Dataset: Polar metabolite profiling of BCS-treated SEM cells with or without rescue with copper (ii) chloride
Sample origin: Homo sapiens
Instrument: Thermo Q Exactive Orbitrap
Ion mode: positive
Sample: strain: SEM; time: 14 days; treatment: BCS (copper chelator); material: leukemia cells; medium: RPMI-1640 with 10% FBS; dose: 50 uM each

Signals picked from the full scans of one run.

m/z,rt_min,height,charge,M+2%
291.082,10.33,7.8e4,-,-
277.139,10.33,7.1e4,-,-
177.112,10.33,6.6e4,-,-
291.949,10.36,1.9e5,-,-
251.041,10.36,1.6e5,-,-
965.094,10.36,7.1e4,-,-
139.050,10.36,6.1e4,-,-
364.091,10.38,1.3e5,-,-
187.071,10.38,1.0e5,-,-
248.042,10.38,9.4e4,-,-
453.033,10.38,7.1e4,-,-
171.040,10.38,6.3e4,-,-
146.118,10.38,6.1e4,-,-
289.053,10.41,1.8e5,-,-
271.027,10.41,1.8e5,-,-
257.077,10.41,1.5e5,-,-
254.087,10.41,1.2e5,-,-
284.097,10.41,1.1e5,-,-
332.976,10.41,7.5e4,-,-
173.044,10.41,7.2e4,-,-
757.081,10.44,1.6e5,-,-
137.046,10.46,6.7e5,-,-
231.011,10.46,3.5e5,-,-
371.035,10.46,3.4e5,-,-
209.003,10.46,1.0e5,-,-
337.087,10.46,9.1e4,-,-
233.042,10.46,6.7e4,-,-
164.008,10.49,2.6e5,-,-
262.103,10.49,2.0e5,-,-
220.004,10.49,1.4e5,-,-
244.045,10.51,6.5e4,-,-
241.986,10.54,7.8e4,-,-
391.959,10.54,7.3e4,-,-
221.077,10.56,3.4e5,-,-
146.165,10.56,3.2e5,-,-
269.077,10.56,2.3e5,-,-
232.140,10.56,1.5e5,-,-
158.165,10.59,1.1e5,-,-
248.124,10.59,7.7e4,-,-
268.103,10.59,7.1e4,-,-
158.118,10.59,6.6e4,-,-
179.035,10.59,6.4e4,-,-
259.042,10.61,2.6e5,-,-
393.101,10.61,1.1e5,-,-
260.044,10.61,9.5e4,-,-
269.027,10.61,8.1e4,-,-
433.094,10.61,7.4e4,-,-
266.027,10.61,7.3e4,-,-
319.160,10.61,6.7e4,-,-
329.047,10.61,6.4e4,-,-
146.045,10.64,3.3e5,-,-
241.031,10.64,3.1e5,-,-
290.145,10.64,2.9e5,-,-
357.054,10.64,2.5e5,-,-
250.050,10.64,2.3e5,-,-
415.083,10.64,1.4e5,-,-
244.067,10.64,1.3e5,-,-
399.047,10.64,1.2e5,-,-
229.043,10.64,1.2e5,-,-
297.003,10.64,9.8e4,-,-
142.086,10.64,9.3e4,-,-
380.047,10.64,9.1e4,-,-
381.050,10.64,8.6e4,-,-
527.158,10.64,8.4e4,-,-
522.202,10.64,6.9e4,-,-
100.039,10.64,6.2e4,-,-
160.060,10.64,6.1e4,-,-
145.061,10.66,4.2e5,-,-
172.024,10.66,4.1e5,-,-
161.056,10.66,3.8e5,-,-
383.114,10.66,3.8e5,-,-
248.087,10.66,3.4e5,-,-
307.026,10.66,3.2e5,-,-
276.071,10.66,2.8e5,-,-
302.070,10.66,1.7e5,-,-
385.002,10.66,1.5e5,-,-
219.134,10.66,1.4e5,-,-
163.071,10.66,1.4e5,-,-
355.062,10.66,1.3e5,-,-
170.058,10.66,1.3e5,-,-
386.145,10.66,1.2e5,-,-
261.121,10.66,1.1e5,-,-
176.961,10.66,1.1e5,-,-
223.056,10.66,1.0e5,-,-
390.103,10.66,9.6e4,-,-
182.027,10.66,9.4e4,-,-
246.060,10.66,9.2e4,-,-
383.102,10.66,9.1e4,-,-
360.995,10.66,8.3e4,-,-
306.029,10.66,8.1e4,-,-
260.052,10.66,7.8e4,-,-
286.053,10.66,7.8e4,-,-
495.074,10.66,7.3e4,-,-
176.055,10.66,7.0e4,-,-
229.032,10.66,6.9e4,-,-
127.050,10.66,6.8e4,-,-
371.057,10.66,6.5e4,-,-
277.053,10.66,6.5e4,-,-
184.084,10.66,6.5e4,-,-
281.029,10.69,5.5e5,-,-
283.018,10.69,5.2e5,-,-
243.026,10.69,4.2e5,-,-
223.075,10.69,3.8e5,-,-
391.100,10.69,3.0e5,-,-
317.047,10.69,2.7e5,-,-
475.094,10.69,2.5e5,-,-
222.061,10.69,1.9e5,-,-
219.026,10.69,1.7e5,-,-
431.078,10.69,1.6e5,-,-
338.076,10.69,1.6e5,-,-
301.052,10.69,1.5e5,-,-
419.078,10.69,1.5e5,-,-
172.116,10.69,1.3e5,-,-
145.050,10.69,1.3e5,-,-
198.097,10.69,1.3e5,-,-
398.057,10.69,1.1e5,-,-
174.040,10.69,9.3e4,-,-
266.087,10.69,9.2e4,-,-
403.012,10.69,8.7e4,-,-
299.086,10.69,7.6e4,-,-
298.992,10.69,7.4e4,-,-
253.032,10.69,6.9e4,-,-
189.051,10.69,6.8e4,-,-
280.066,10.69,6.4e4,-,-
230.066,10.71,8.0e5,1,-
134.118,10.71,5.3e5,-,-
337.030,10.71,4.9e5,1,-
184.049,10.71,3.2e5,-,-
245.026,10.71,2.0e5,-,-
208.045,10.71,1.2e5,-,-
386.094,10.71,9.9e4,-,-
386.991,10.71,9.0e4,-,-
194.066,10.71,8.1e4,-,-
373.074,10.71,7.1e4,-,-
246.001,10.71,7.1e4,-,-
252.049,10.71,6.6e4,-,-
230.027,10.74,5.0e5,-,-
260.076,10.74,3.0e5,-,-
347.057,10.74,2.2e5,-,-
262.139,10.74,2.0e5,-,-
272.038,10.74,1.6e5,-,-
391.085,10.74,1.6e5,-,-
304.161,10.74,1.5e5,-,-
342.102,10.74,9.3e4,-,-
222.982,10.74,9.1e4,-,-
206.077,10.74,7.4e4,-,-
305.047,10.74,6.6e4,-,-
267.050,10.74,6.4e4,-,-
333.021,10.74,6.3e4,-,-
150.998,10.76,1.6e5,-,-
178.993,10.79,8.9e4,-,-
369.052,10.79,7.9e4,-,-
283.042,10.81,1.5e5,-,-
347.071,10.81,1.3e5,-,-
142.948,10.81,1.0e5,-,-
222.040,10.81,1.0e5,-,-
299.037,10.81,8.3e4,-,-
449.089,10.81,8.1e4,-,-
447.066,10.84,4.3e5,-,-
324.058,10.84,2.1e5,-,-
346.040,10.84,9.0e4,-,-
192.987,10.84,8.2e4,-,-
171.005,10.89,1.4e5,-,-
276.155,10.89,9.5e4,-,-
389.129,10.89,7.7e4,-,-
193.159,10.91,6.8e4,-,-
205.082,10.94,1.1e5,-,-
340.086,10.94,8.5e4,-,-
359.058,10.94,6.7e4,-,-
243.061,10.94,6.4e4,-,-
391.006,10.94,6.4e4,-,-
286.249,10.94,6.3e4,-,-
389.069,10.94,6.3e4,-,-
179.128,10.94,6.2e4,-,-
313.029,10.96,5.8e5,-,-
318.092,10.96,1.6e5,-,-
433.094,10.96,8.8e4,-,-
351.013,10.96,8.7e4,-,-
322.076,10.96,7.2e4,-,-
171.102,10.96,6.9e4,-,-
345.041,10.96,6.1e4,-,-
249.060,10.99,4.6e5,-,-
271.042,10.99,2.2e5,-,-
204.050,10.99,1.4e5,-,-
268.967,10.99,1.3e5,-,-
291.047,10.99,1.2e5,-,-
250.056,10.99,8.0e4,-,-
329.097,10.99,7.4e4,-,-
414.950,10.99,7.2e4,-,-
252.993,11.01,5.8e5,-,-
181.008,11.01,4.1e5,-,-
336.023,11.01,2.2e5,-,-
307.076,11.01,1.9e5,-,-
219.050,11.01,1.7e5,-,-
482.996,11.01,1.5e5,-,-
335.058,11.01,1.5e5,-,-
224.077,11.01,1.4e5,-,-
140.034,11.01,1.2e5,-,-
139.087,11.01,1.0e5,-,-
454.997,11.01,8.6e4,-,-
